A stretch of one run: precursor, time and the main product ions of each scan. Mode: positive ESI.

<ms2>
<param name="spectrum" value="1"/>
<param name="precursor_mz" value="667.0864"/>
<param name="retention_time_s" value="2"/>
<mz>622.0295 623.0323 540.0071 477.9865 558.0184 415.9724</mz>
<intensity>100 13 11 5 3 2</intensity>
</ms2>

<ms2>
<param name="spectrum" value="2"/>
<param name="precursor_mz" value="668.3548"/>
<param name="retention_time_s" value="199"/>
<mz>622.0263 546.7938 668.3537 547.2946 575.2985 623.0330 127.0866 523.7709 155.0829 70.0671</mz>
<intensity>100 35 21 18 18 15 15 14 13 11</intensity>
</ms2>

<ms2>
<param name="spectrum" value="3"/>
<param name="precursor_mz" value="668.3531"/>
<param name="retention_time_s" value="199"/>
<mz>622.0302 546.7893 623.0325 155.0818 668.3497 197.1261 70.0652 226.1201 425.7135 567.2827</mz>
<intensity>100 13 11 10 9 9 8 8 8 7</intensity>
</ms2>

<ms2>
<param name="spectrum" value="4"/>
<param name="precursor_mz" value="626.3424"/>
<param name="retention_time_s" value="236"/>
<mz>623.0287 624.0301 541.0029 184.0737 129.1006 478.9899 626.3371 622.0253 226.1556 136.0738</mz>
<intensity>100 27 11 6 5 5 4 3 3 3</intensity>
</ms2>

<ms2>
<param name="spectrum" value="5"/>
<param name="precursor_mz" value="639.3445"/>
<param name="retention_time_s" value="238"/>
<mz>120.0789 136.0742 292.1278 363.1628 191.1131 235.1170 129.1011 219.1126 110.0719 260.1960</mz>
<intensity>100 55 43 35 29 28 25 24 24 23</intensity>
</ms2>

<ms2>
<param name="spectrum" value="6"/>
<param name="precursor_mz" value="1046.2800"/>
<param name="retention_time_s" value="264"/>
<mz>300.1548 617.2574 806.4332 805.9255 730.3452 801.3821 806.9338 618.2567 431.1946 318.1093</mz>
<intensity>100 91 76 73 45 42 39 36 33 30</intensity>
</ms2>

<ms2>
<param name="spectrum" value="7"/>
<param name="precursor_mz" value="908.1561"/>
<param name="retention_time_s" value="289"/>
<mz>908.1550 511.3228 512.3248 287.1404 356.1629 261.1206 233.1267 374.1739 746.9205 746.4167</mz>
<intensity>100 51 16 14 13 12 11 11 10 10</intensity>
</ms2>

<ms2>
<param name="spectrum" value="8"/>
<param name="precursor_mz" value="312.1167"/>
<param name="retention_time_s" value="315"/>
<mz>194.0909 149.0581 105.0330 131.0024 152.0836</mz>
<intensity>100 24 19 13 5</intensity>
</ms2>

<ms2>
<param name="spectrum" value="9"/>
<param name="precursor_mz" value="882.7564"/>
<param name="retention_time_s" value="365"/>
<mz>414.1610 343.1231 882.7560 120.0804 215.0657 232.0912 527.2421 86.0971 484.3189 129.1005</mz>
<intensity>100 84 75 52 41 41 37 33 28 27</intensity>
</ms2>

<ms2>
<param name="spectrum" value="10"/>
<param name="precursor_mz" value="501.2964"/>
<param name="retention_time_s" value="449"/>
<mz>461.2622 341.3037 477.2274 308.9428 495.2389 462.2682 443.2467 478.2311 342.3082 364.9688</mz>
<intensity>100 58 39 21 16 14 13 12 10 8</intensity>
</ms2>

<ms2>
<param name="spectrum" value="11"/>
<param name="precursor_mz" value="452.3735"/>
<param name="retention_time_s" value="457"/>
<mz>452.3738 85.0295 144.0999 184.0730 157.0480</mz>
<intensity>100 23 12 10 3</intensity>
</ms2>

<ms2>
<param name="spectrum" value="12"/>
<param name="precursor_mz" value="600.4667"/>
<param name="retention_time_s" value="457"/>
<mz>133.0850 184.0729 177.1101 415.2516 89.0593 456.3320 416.2598 457.3448 600.4631 371.2290</mz>
<intensity>100 52 50 43 34 13 12 8 7 7</intensity>
</ms2>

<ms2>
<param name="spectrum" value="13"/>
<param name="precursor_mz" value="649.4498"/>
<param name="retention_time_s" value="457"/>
<mz>184.0728 649.4517 511.3607 185.0756 337.1024 512.3652 647.4191 503.5009</mz>
<intensity>100 55 8 8 5 3 3 3</intensity>
</ms2>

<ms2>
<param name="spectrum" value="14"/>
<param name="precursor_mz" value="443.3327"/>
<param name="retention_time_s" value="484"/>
<mz>443.3322 231.0762 175.0151 337.2052 184.0700 287.1359 338.2094 85.0271 124.9974 86.0954</mz>
<intensity>100 17 7 5 5 5 3 3 2 2</intensity>
</ms2>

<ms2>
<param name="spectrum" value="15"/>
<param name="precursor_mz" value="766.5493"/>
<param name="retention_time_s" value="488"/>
<mz>184.0721 623.5021 625.5165 624.5057 626.5235 185.0743 339.2889 239.2364 627.5385 164.0069</mz>
<intensity>100 26 22 12 9 6 4 3 3 3</intensity>
</ms2>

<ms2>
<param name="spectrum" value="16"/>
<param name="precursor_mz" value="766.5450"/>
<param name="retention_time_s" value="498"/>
<mz>184.0723 625.5156 623.5013 624.5017 626.5233 766.5422 185.0762 627.5291 164.0087 764.5557</mz>
<intensity>100 21 19 10 8 4 4 4 4 3</intensity>
</ms2>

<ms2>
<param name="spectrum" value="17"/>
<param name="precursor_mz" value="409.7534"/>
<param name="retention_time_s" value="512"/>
<mz>341.1776 184.0732 342.1807 163.0141 124.9984 359.1862 360.1873 86.0954 331.2114 181.0277</mz>
<intensity>100 34 19 17 11 10 7 6 5 5</intensity>
</ms2>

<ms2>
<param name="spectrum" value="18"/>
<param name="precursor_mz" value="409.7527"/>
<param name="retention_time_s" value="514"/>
<mz>341.1768 342.1831 184.0740 125.0000 163.0128 359.1905 331.2093 367.1945 95.0852 86.0957</mz>
<intensity>100 23 20 18 10 8 7 6 5 4</intensity>
</ms2>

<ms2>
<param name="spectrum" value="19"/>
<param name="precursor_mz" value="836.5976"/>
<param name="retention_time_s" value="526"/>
<mz>184.0725 649.5197 650.5192 836.6006 185.0751 651.5222 339.2884 341.2970 834.5826 834.5198</mz>
<intensity>100 41 18 12 6 6 3 3 3 2</intensity>
</ms2>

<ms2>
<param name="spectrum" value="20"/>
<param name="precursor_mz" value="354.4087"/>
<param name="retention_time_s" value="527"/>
<mz>354.4083 184.0722 264.2676 130.1579 125.0044</mz>
<intensity>100 12 7 4 3</intensity>
</ms2>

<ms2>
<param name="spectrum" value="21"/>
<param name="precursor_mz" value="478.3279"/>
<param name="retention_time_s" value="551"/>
<mz>478.3311 184.0713</mz>
<intensity>100 42</intensity>
</ms2>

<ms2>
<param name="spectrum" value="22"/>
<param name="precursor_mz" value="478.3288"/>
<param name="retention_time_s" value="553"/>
<mz>478.3307 184.0731</mz>
<intensity>100 22</intensity>
</ms2>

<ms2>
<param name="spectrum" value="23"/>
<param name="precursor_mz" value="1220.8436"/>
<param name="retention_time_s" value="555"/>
<mz>184.0716 828.5511 806.5672 829.5529 807.5681 769.4771 645.4880 770.4813 830.5531 808.5806</mz>
<intensity>100 66 45 28 23 22 12 10 8 7</intensity>
</ms2>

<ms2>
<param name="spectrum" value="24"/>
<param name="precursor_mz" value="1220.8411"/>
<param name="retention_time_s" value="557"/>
<mz>184.0718 828.5501 806.5684 829.5540 769.4794 807.5709 645.4839 830.5555 770.4783 185.0761</mz>
<intensity>100 65 46 31 23 22 11 10 9 7</intensity>
</ms2>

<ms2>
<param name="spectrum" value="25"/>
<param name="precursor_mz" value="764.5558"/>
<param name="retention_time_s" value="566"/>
<mz>184.0721 625.5184 764.5550 705.4846 146.9804 626.5190 341.3022 706.4862 279.2668 185.0751</mz>
<intensity>100 59 31 31 26 24 19 16 7 6</intensity>
</ms2>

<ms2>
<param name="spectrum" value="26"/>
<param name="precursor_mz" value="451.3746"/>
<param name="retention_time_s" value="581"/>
<mz>451.3723 184.0700</mz>
<intensity>100 51</intensity>
</ms2>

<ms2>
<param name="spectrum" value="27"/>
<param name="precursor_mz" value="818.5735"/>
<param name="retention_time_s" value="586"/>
<mz>184.0720 677.5490 678.5532 679.5583 637.5146 185.0742 818.5819 816.5570 367.3206 638.5219</mz>
<intensity>100 65 34 8 7 6 5 4 4 3</intensity>
</ms2>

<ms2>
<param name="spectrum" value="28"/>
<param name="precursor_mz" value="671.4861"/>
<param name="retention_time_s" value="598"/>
<mz>671.4858 184.0733 335.2178 669.4800 534.5190 391.2472 535.5130 336.2120 339.2872 530.4996</mz>
<intensity>100 19 10 5 5 4 3 3 3 2</intensity>
</ms2>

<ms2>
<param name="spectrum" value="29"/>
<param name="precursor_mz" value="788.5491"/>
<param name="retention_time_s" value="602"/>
<mz>184.0723 651.5336 195.0019 652.5375 603.5344 185.0757 786.5430 787.0421 604.5367 597.4856</mz>
<intensity>100 35 15 11 11 10 7 6 6 5</intensity>
</ms2>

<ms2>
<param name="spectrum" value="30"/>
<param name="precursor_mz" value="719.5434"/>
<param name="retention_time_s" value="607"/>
<mz>184.0723 719.5422 381.2591 716.5515 124.9981 717.5580 557.5425 575.5659 185.0735</mz>
<intensity>100 48 4 4 3 3 3 3 2</intensity>
</ms2>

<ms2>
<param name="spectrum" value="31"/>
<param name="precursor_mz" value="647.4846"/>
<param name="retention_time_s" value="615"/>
<mz>647.4858 335.2182 391.2465 262.2497 336.2273 645.4636 264.2626 280.2617 313.2693 263.2578</mz>
<intensity>100 12 7 4 2 2 2 2 2 2</intensity>
</ms2>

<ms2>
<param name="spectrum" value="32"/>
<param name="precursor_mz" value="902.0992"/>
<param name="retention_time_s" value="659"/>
<mz>902.0944 475.2868 707.4507 765.5006 184.0719 87.0428 881.5729 417.2458 591.3713 899.1180</mz>
<intensity>100 7 5 4 4 4 4 3 3 3</intensity>
</ms2>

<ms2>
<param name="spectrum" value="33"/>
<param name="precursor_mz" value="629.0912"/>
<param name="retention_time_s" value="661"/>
<mz>629.0946 319.2271 438.2841 496.3218 447.2928</mz>
<intensity>100 6 5 5 4</intensity>
</ms2>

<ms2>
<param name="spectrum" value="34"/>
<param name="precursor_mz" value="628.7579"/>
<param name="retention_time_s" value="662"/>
<mz>628.7601 621.4178 438.2844 319.2270 505.3376 447.2946 389.2549</mz>
<intensity>100 5 4 4 4 4 3</intensity>
</ms2>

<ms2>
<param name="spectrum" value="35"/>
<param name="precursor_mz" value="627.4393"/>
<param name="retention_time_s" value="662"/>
<mz>624.0291 624.4189 505.3314 624.7517 380.2497 447.2877 117.0911 625.3028 99.0784 625.4006</mz>
<intensity>100 53 44 36 34 27 23 23 20 19</intensity>
</ms2>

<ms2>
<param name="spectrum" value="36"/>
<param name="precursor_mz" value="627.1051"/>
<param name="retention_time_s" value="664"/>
<mz>624.0325 624.0840 447.2957 624.4195 624.7537 389.2487 624.3828 563.3847 409.2655 438.2903</mz>
<intensity>100 84 54 49 39 33 31 30 25 21</intensity>
</ms2>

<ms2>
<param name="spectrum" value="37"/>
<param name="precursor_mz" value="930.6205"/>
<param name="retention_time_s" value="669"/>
<mz>930.6166 157.1196 475.2910 928.1429 928.6483 707.4492 649.4124 417.2425 592.3751 184.0723</mz>
<intensity>100 5 5 4 4 4 4 3 3 3</intensity>
</ms2>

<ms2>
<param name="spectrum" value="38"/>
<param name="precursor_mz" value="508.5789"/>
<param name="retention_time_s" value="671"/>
<mz>508.5802 506.5670</mz>
<intensity>100 6</intensity>
</ms2>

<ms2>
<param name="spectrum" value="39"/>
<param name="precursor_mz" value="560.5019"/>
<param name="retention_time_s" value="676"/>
<mz>560.4998 559.5118 560.3869</mz>
<intensity>100 7 2</intensity>
</ms2>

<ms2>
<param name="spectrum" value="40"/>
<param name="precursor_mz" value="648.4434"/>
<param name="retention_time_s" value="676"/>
<mz>648.4380 264.2674 282.2744 265.2701 632.6332 337.1014 252.2681 389.2464 438.2959 409.2709</mz>
<intensity>100 35 7 6 5 4 4 3 3 3</intensity>
</ms2>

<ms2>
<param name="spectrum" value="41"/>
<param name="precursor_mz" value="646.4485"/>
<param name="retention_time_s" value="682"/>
<mz>264.2672 643.7631 643.4347 644.1094 282.2737 252.2709 644.4300 438.2849 563.3723 380.2466</mz>
<intensity>100 55 40 30 21 18 18 17 16 15</intensity>
</ms2>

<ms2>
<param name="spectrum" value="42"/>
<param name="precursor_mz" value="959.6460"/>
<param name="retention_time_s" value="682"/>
<mz>959.6392 823.5388 881.5894 707.4533 87.0431 957.6616 157.1205 533.3364 957.1685 649.4136</mz>
<intensity>100 6 6 5 5 5 5 4 4 4</intensity>
</ms2>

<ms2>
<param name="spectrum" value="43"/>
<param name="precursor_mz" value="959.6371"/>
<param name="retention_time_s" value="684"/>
<mz>959.6402 707.4548 939.6393 475.2817 649.4115 765.5104</mz>
<intensity>100 8 6 6 6 6</intensity>
</ms2>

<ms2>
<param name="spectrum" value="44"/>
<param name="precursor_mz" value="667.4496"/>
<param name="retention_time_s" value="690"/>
<mz>667.4487 505.3361 481.3189 380.2589 438.2843</mz>
<intensity>100 6 4 4 4</intensity>
</ms2>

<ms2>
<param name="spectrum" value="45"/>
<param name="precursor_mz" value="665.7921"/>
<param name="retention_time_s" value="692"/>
<mz>662.7698 663.1145 663.4603 496.3275 496.8293 175.1322 351.2276 481.3114 438.2974 533.3271</mz>
<intensity>100 79 71 71 57 55 51 51 50 44</intensity>
</ms2>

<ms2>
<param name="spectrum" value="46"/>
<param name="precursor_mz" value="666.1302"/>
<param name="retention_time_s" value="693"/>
<mz>663.1169 663.4481 651.4338 389.2573 452.2752 438.2877 505.3287 423.2645 662.7771 380.2408</mz>
<intensity>100 69 51 40 32 31 31 30 29 27</intensity>
</ms2>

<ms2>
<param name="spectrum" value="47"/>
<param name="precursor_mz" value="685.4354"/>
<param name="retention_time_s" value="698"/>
<mz>685.4370 683.4390</mz>
<intensity>100 4</intensity>
</ms2>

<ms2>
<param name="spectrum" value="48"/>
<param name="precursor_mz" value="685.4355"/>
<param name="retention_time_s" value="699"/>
<mz>685.4357</mz>
<intensity>100</intensity>
</ms2>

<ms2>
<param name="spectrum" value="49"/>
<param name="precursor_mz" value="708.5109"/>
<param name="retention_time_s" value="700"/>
<mz>607.3902 663.4529 551.3287 495.2656 664.4568 608.3928 552.3289 708.5118 496.2679 665.4576</mz>
<intensity>100 100 81 57 51 40 30 27 17 12</intensity>
</ms2>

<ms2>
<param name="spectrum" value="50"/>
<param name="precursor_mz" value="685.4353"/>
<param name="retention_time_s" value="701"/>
<mz>685.4357</mz>
<intensity>100</intensity>
</ms2>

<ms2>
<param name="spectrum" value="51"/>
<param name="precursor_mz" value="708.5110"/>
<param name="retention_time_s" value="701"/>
<mz>663.4514 607.3904 551.3281 495.2644 664.4565 608.3940 552.3296 708.5106 496.2685 665.4606</mz>
<intensity>100 92 88 59 45 42 32 24 19 11</intensity>
</ms2>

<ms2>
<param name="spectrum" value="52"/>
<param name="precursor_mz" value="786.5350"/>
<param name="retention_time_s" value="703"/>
<mz>124.0863 184.0734 125.0819 123.0924 607.3956 146.9830 551.3278 783.5805 724.4991 552.3405</mz>
<intensity>100 29 20 14 13 12 11 9 9 9</intensity>
</ms2>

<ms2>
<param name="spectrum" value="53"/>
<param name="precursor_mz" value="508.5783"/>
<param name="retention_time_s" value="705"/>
<mz>508.5804 506.5623</mz>
<intensity>100 6</intensity>
</ms2>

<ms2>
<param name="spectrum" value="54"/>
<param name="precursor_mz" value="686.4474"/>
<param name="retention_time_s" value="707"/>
<mz>686.4496 683.4368 481.3026 475.2871 380.2427 452.2845 683.7321 649.4166 417.2495 157.1230</mz>
<intensity>100 5 5 4 4 4 4 4 4 4</intensity>
</ms2>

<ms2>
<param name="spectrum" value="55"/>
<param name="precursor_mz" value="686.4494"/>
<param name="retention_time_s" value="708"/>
<mz>686.4521 621.4196 591.3689 438.2872 467.3063 671.1160 563.3752 682.7990 81.0313 671.4506</mz>
<intensity>100 6 5 4 4 4 4 4 3 3</intensity>
</ms2>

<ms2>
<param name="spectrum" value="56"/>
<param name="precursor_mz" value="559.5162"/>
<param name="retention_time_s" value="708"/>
<mz>559.5157 559.4262 559.3854</mz>
<intensity>100 5 3</intensity>
</ms2>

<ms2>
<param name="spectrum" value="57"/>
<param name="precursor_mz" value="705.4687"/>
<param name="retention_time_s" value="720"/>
<mz>705.4664 641.5094 394.2363 481.3045 690.1271 475.2935 533.3309 642.5265</mz>
<intensity>100 25 8 8 7 6 5 5</intensity>
</ms2>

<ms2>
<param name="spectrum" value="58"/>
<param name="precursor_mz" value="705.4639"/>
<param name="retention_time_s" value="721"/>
<mz>705.4604 641.5123 642.5140 690.1183 394.2442 591.3729 394.7438 690.4666</mz>
<intensity>100 62 18 9 7 6 5 5</intensity>
</ms2>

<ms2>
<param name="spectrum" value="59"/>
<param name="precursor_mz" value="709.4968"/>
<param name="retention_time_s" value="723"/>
<mz>641.5081 706.4735 642.5131 706.1332 705.7969 706.8120 707.1451 643.5276 641.4385 707.4763</mz>
<intensity>100 55 54 48 42 15 11 9 8 5</intensity>
</ms2>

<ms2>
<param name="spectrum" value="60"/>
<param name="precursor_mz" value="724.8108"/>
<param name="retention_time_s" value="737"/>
<mz>724.8069 481.3098 709.4706 709.8087 649.4238 706.4808 710.1533 706.1515 568.3616 568.8658</mz>
<intensity>100 11 10 10 7 7 7 7 7 6</intensity>
</ms2>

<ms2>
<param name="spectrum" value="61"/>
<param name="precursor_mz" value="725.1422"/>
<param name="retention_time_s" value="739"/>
<mz>725.1475 709.8199 510.3312</mz>
<intensity>100 7 5</intensity>
</ms2>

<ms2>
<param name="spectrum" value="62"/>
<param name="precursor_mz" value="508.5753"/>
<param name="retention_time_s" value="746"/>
<mz>508.5797 506.5300 464.5264</mz>
<intensity>100 5 2</intensity>
</ms2>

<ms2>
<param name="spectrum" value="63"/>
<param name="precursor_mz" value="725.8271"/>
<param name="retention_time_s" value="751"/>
<mz>725.8292 685.4429 496.3284 438.2913 583.3875</mz>
<intensity>100 9 6 5 5</intensity>
</ms2>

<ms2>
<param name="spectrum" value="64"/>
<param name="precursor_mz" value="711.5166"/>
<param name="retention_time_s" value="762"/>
<mz>643.5281 644.5314 645.5359 361.2627</mz>
<intensity>100 51 11 5</intensity>
</ms2>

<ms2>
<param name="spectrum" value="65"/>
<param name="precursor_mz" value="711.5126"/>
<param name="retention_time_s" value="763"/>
<mz>643.5272 644.5283 645.5257 339.2913</mz>
<intensity>100 47 12 5</intensity>
</ms2>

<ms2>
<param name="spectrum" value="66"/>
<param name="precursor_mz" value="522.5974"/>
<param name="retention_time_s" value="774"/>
<mz>522.5962 520.5773</mz>
<intensity>100 11</intensity>
</ms2>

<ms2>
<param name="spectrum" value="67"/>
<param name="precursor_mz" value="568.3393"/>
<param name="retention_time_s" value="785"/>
<mz>184.0722 146.9810 507.2506 566.3167 361.2712 185.0762 508.2508 383.2520 86.0974 509.2585</mz>
<intensity>100 28 18 8 7 6 6 6 5 4</intensity>
</ms2>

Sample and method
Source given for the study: food metagenome
Instrument: maXis
This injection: extract: ethanol-water (19:1); method: C18 reverse phase UHPLC, ESI positive, Bruker maXis impact HD; setting: solid material, frozen; material: Duck_cooked_NS_as_to_skin_eaten
Data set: GFOP - Food - Beverage - Data set 1
Keywords: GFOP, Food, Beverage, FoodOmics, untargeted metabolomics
